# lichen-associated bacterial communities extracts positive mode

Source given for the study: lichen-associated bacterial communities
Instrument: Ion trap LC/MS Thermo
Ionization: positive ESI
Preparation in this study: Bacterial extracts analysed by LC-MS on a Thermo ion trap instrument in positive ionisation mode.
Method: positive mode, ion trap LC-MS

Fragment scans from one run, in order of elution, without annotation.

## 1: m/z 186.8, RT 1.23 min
dominant [over 25%]: [163.7,181.7,128.8]
intermediate [5 to 25%]: [146.7,114.8,135.7,159.4,180.9,153.7,186.8,175.7,163.0,145.5,113.9,172.9]
minor [up to 5%]: [141.6,142.8,154.7,160.8,130.9,88.8,180.0,126.8,99.9]

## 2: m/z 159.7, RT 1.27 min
dominant [over 25%]: [128.8,159.6,88.8,131.8,146.6,141.9]
intermediate [5 to 25%]: [149.8,114.9,129.8,111.8,115.9,135.6,142.8,124.9,87.4,106.0,145.0,148.1,89.9]
minor [up to 5%]: [55.9,107.7,125.7,133.5,157.6,114.1,153.8,126.7,156.5]

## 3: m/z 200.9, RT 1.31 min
dominant [over 25%]: [128.8,183.0,146.8]
intermediate [5 to 25%]: [110.9]
minor [up to 5%]: [176.7,101.0,152.4]

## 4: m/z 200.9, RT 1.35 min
dominant [over 25%]: [128.8]
intermediate [5 to 25%]: [182.9,146.8,110.9,182.3]
minor [up to 5%]: [101.0,145.9,152.8]

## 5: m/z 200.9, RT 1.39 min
dominant [over 25%]: [128.8,182.9]
intermediate [5 to 25%]: [146.7,110.9,128.2]
minor [up to 5%]: [152.8,101.0]

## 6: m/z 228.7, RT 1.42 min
dominant [over 25%]: [210.9,146.8,128.8]
intermediate [5 to 25%]: [192.9,140.7]
minor [up to 5%]: [145.9,209.4,182.2,187.2,82.8,210.2,170.8,110.9]

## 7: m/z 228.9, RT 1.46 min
dominant [over 25%]: [210.8,128.8,146.8]
intermediate [5 to 25%]: [140.9,193.0,110.8]
minor [up to 5%]: [100.8,145.9,201.4,82.9,228.8,202.2,82.1]

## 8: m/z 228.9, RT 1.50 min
dominant [over 25%]: [210.9,146.8,128.8]
intermediate [5 to 25%]: [192.9,110.9,140.9]
minor [up to 5%]: [82.8,172.9,100.9,210.0,228.7,208.9,127.8]

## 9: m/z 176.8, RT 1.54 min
dominant [over 25%]: [176.8,158.9]
intermediate [5 to 25%]: [135.0,148.9,153.7,121.0]
minor [up to 5%]: [151.7,130.2,94.9,119.1,134.0,160.1,123.2,93.0]

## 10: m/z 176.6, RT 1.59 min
dominant [over 25%]: [158.9,176.8]
intermediate [5 to 25%]: [148.8,134.9,157.6,113.6,106.9,164.3,160.9]
minor [up to 5%]: [143.4,105.7,146.7,171.8,174.2,87.9,152.7,120.8,95.4,134.2]

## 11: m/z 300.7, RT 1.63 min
dominant [over 25%]: [256.9]
intermediate [5 to 25%]: [218.8,236.6,272.9,276.6,277.5,246.8,201.1,202.2,300.4,255.9,283.1,295.8,217.5,282.1,231.6,246.1,268.9,223.9,158.7,288.0,241.9,243.2,294.7]
minor [up to 5%]: [269.8,271.9,254.8,213.9]

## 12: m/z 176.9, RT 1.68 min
dominant [over 25%]: [159.0,176.9]
intermediate [5 to 25%]: [135.1,148.8]
minor [up to 5%]: [158.4,134.2]

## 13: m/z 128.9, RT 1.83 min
dominant [over 25%]: [110.9]
intermediate [5 to 25%]: [128.8,100.9]
minor [up to 5%]: [82.8]

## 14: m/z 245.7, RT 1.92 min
dominant [over 25%]: [229.0,217.0]
intermediate [5 to 25%]: [80.9,69.9,120.2,171.6,224.8,243.2,227.7,121.1,161.0,119.4,221.7,222.5,216.0,219.8,200.9,202.8,246.0,155.0,234.6]
minor [up to 5%]: [218.8,233.2,199.9,235.6,133.2,204.2,220.5]

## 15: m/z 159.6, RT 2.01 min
dominant [over 25%]: [128.8,88.8,146.6,131.0,114.9,159.8,141.7,129.6]
intermediate [5 to 25%]: [111.9,135.6,96.9,132.1,70.9,72.1,124.6,78.8,133.9,107.9,103.9,109.7,145.4,125.8,149.7,121.4,112.6,114.0]
minor [up to 5%]: [157.1,137.7]

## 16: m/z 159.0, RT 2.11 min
dominant [over 25%]: [124.7,128.9,130.9,146.7,106.8,88.8,147.7]
intermediate [5 to 25%]: [96.9,148.9,71.0,114.8,143.3,140.7,132.1,119.6,135.7,116.0,130.0,123.6,125.7,128.2,114.0]
minor [up to 5%]: [134.9,80.8,142.0,116.8,112.0,145.2]

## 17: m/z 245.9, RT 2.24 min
dominant [over 25%]: [228.9]
intermediate [5 to 25%]: [234.2,147.0,226.7,221.7,217.0,228.2,119.9,239.2,192.7]
minor [up to 5%]: [181.2,218.1,240.4,175.1,130.8,246.2,222.5,161.1,243.5,204.5,142.6,205.9,184.6]

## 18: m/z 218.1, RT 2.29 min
dominant [over 25%]: [200.9,203.1]
intermediate [5 to 25%]: [199.0,200.1,218.0,189.9]
minor [up to 5%]: [188.9,129.3,201.8,160.0,163.3,147.1,176.9,119.4,191.7,175.8,173.1]

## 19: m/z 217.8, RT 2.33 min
dominant [over 25%]: [200.9]
intermediate [5 to 25%]: [128.8,173.0,175.2,199.7,161.1,147.3,170.6,198.8,189.8]
minor [up to 5%]: [188.8,151.7,159.6,175.9,134.0,211.9,213.7,208.8,176.7,144.7,193.6,91.1,201.9,93.3,210.8]

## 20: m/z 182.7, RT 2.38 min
dominant [over 25%]: [159.6,141.9,158.8]
intermediate [5 to 25%]: [128.8,182.5,164.9]
minor [up to 5%]: [155.8,110.7,139.5,177.6,136.8,155.1,157.9,141.0]

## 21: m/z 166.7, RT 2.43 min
dominant [over 25%]: [143.6,149.1,142.8,138.8]
intermediate [5 to 25%]: [166.8,125.9,157.2,148.4,121.2,155.3,154.2,141.8,150.4,71.0,120.0]
minor [up to 5%]: [92.8,161.9,125.1,164.1,122.9,82.0,83.1,163.2]

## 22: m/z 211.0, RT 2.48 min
dominant [over 25%]: [192.9,183.0]
intermediate [5 to 25%]: [126.8,70.0,86.1,174.9,154.8,194.1,167.0,128.7,146.9]
minor [up to 5%]: [71.0,140.7,195.2,157.2,182.2,82.8,113.8,108.8,138.0]

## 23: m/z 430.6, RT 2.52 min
dominant [over 25%]: [359.5,360.6,358.4]
intermediate [5 to 25%]: [362.8,226.7,227.6,319.5,168.7,382.7]
minor [up to 5%]: [209.0,418.9,373.7,294.7]

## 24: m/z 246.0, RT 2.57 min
dominant [over 25%]: [228.9]
intermediate [5 to 25%]: [120.0,217.1,132.9,221.7]
minor [up to 5%]: [228.1,226.3,236.3,188.9,159.6,181.1,161.0,172.2,157.3,222.9,238.2,120.6,108.7,215.8,219.0]

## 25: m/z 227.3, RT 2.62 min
dominant [over 25%]: [209.0]
intermediate [5 to 25%]: [199.1,194.9,85.9,100.1,182.8,129.0,181.1,156.2,225.6,84.9,142.9]
minor [up to 5%]: [211.3,156.9,113.4,191.3,163.1,212.3,210.2,217.8,221.7,168.9,135.1,162.3,95.1]

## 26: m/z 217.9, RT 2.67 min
dominant [over 25%]: [201.0]
intermediate [5 to 25%]: [198.9,200.2,188.9,170.7,160.7,121.0,128.8,193.4,205.7,167.7]
minor [up to 5%]: [191.8,145.1,169.2,158.7,189.9,174.5,215.7,157.0,195.0,172.8]

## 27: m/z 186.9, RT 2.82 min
dominant [over 25%]: [181.6,172.7,146.6,129.0,163.1,163.9,168.6,154.8,158.8,169.7,135.7]
intermediate [5 to 25%]: [142.6,114.8,88.9,144.9,57.1,126.8,153.7,157.8,130.0,141.1,175.8,176.8,81.0,180.5]
minor [up to 5%]: [97.7,147.6,70.0]

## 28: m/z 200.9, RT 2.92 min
dominant [over 25%]: [128.8,182.8]
intermediate [5 to 25%]: [110.9,146.8]
minor [up to 5%]: [100.8]

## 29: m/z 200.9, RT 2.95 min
dominant [over 25%]: [128.8,110.8]
intermediate [5 to 25%]: [182.9,146.8]
minor [up to 5%]: [127.9,100.9]

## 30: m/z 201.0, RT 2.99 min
dominant [over 25%]: [128.8,182.9]
intermediate [5 to 25%]: [146.8,110.8]
minor [up to 5%]: [164.9,100.8,152.8,182.2]

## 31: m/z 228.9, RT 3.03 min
dominant [over 25%]: [210.9,146.8,128.8]
intermediate [5 to 25%]: [140.8,193.0,110.9,145.9]
minor [up to 5%]: [210.3,100.9,127.3,174.5]

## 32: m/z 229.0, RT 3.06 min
dominant [over 25%]: [210.9,146.8,128.7]
intermediate [5 to 25%]: [192.9,140.9,110.9]
minor [up to 5%]: [210.0,101.0,145.6,83.0,209.0,228.6]

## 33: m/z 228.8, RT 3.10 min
dominant [over 25%]: [211.0,146.8,128.8]
intermediate [5 to 25%]: [140.8,193.0,210.3,100.9]
minor [up to 5%]: [221.0,185.9,71.0,209.1,82.9,100.1]

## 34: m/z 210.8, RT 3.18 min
dominant [over 25%]: [193.0,183.0]
intermediate [5 to 25%]: [126.9,194.1,86.0,70.1,181.0,182.3,146.9,175.0,110.8,141.0]
minor [up to 5%]: [133.4,98.5,119.2,131.1,169.1,128.8,137.9,149.3,196.2,82.9,155.0,71.0,153.8,204.3]

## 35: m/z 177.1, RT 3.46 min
dominant [over 25%]: [159.0,176.9]
minor [up to 5%]: [134.9,157.9]

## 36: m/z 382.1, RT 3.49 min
dominant [over 25%]: [250.1,249.0]
intermediate [5 to 25%]: [363.1,300.5,364.3,318.4,350.1,323.0,331.8,219.2,217.1,336.9]
minor [up to 5%]: [381.7,236.3,221.0,266.2,349.0,218.1,247.1,202.1,324.8,355.2,338.2,325.8,372.0,374.5,297.7,252.3]

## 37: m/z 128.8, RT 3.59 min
dominant [over 25%]: [110.9]
intermediate [5 to 25%]: [128.8,100.9,109.2]

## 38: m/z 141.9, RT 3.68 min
dominant [over 25%]: [113.9,43.9,123.0,131.8,84.1,131.1,116.9,95.1]
intermediate [5 to 25%]: [125.8,130.2,72.0,82.6,73.1,99.0,43.3,61.2,70.2,124.3,57.9]
minor [up to 5%]: [81.1]

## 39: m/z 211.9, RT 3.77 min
dominant [over 25%]: [193.0,183.1]
intermediate [5 to 25%]: [70.0,194.1,126.8,175.0,86.0,141.1,184.1,131.0,180.9,155.1,105.1]
minor [up to 5%]: [85.0,128.8,71.0,110.9,192.0,108.7,181.9,147.0,69.3,127.9,122.9,101.0,165.2,148.0,195.0]

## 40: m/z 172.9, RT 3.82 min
dominant [over 25%]: [128.9,146.6,142.7,131.1,148.5,169.6,149.7]
intermediate [5 to 25%]: [144.9,141.8,144.0,158.8,73.9,128.3,166.0,155.2,154.4,167.5,157.9,106.8,117.2]
minor [up to 5%]: [57.1,140.5,153.6,135.3,81.0,116.6]

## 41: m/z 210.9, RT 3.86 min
dominant [over 25%]: [193.0]
intermediate [5 to 25%]: [182.9,126.9,175.1,70.0,128.8,86.1,71.0,165.1,138.0,110.8]
minor [up to 5%]: [109.0,156.7,140.9,181.3,194.0,146.9,155.1,80.8,150.7,166.1,167.2]

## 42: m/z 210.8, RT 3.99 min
dominant [over 25%]: [193.0,183.1]
intermediate [5 to 25%]: [175.0,126.9,69.9,194.2,86.0,126.1,128.4,157.0,141.0]
minor [up to 5%]: [146.8,94.8,155.1,105.0,167.1,82.8,180.8,137.9,71.0,110.9,200.4,188.1,132.8]

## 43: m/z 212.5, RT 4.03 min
dominant [over 25%]: [194.0,185.1,184.1,195.0,176.1]
intermediate [5 to 25%]: [141.9,202.6,148.0,69.9,170.1,171.1,182.9,187.7,134.2,133.2,87.0,110.9,155.9,85.8,129.6,177.1,168.0,212.6,174.6,139.1]
minor [up to 5%]: [151.7,121.9,109.7]

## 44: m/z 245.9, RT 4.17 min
dominant [over 25%]: [229.0]
intermediate [5 to 25%]: [228.3,120.3]
minor [up to 5%]: [216.8,200.0,131.2,132.5,175.0,181.0]

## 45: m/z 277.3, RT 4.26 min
dominant [over 25%]: [248.5,222.2,259.0,249.8]
intermediate [5 to 25%]: [245.0,241.2,235.4,164.0,255.0,202.6,231.0,236.1,254.1,159.5,257.7,209.6,171.1,242.8,208.7,220.8]
minor [up to 5%]: [201.2,270.3,267.5,260.3,231.9]

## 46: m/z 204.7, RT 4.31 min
dominant [over 25%]: [176.9,204.9,186.9,186.0,194.4]
intermediate [5 to 25%]: [93.8,158.5,111.9,202.0,197.8,175.9,198.7,125.9,121.0,193.1,128.9,134.9,163.1,171.9,190.5,162.0,178.6,149.5,188.8]
minor [up to 5%]: [105.8,148.3,175.1,81.0]

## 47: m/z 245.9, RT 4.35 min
dominant [over 25%]: [229.0]
intermediate [5 to 25%]: [217.0,120.0,222.5,226.7,221.7,246.1,118.8,202.8]
minor [up to 5%]: [218.1,162.9,205.3,229.7,165.9,200.9,211.0,188.9,241.7,69.9]

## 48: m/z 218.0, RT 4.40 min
dominant [over 25%]: [200.9,202.9]
intermediate [5 to 25%]: [199.6,188.9,117.9,161.1,198.6,218.1,170.6,172.4,160.3,157.1,157.9,207.7,200.2]
minor [up to 5%]: [144.8,110.9,162.6,216.3,106.8,208.6,91.1,201.6,176.7,194.0,204.5,95.3,77.0]

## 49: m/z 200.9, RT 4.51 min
dominant [over 25%]: [128.8,182.9]
intermediate [5 to 25%]: [146.8,110.8,100.9]
minor [up to 5%]: [127.8]

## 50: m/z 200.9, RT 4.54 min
dominant [over 25%]: [128.8,182.9]
intermediate [5 to 25%]: [111.0,146.7]
minor [up to 5%]: [100.9,127.8]

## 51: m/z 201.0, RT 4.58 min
dominant [over 25%]: [128.8,182.9]
intermediate [5 to 25%]: [110.9,146.8]
minor [up to 5%]: [128.0,152.7,172.0]
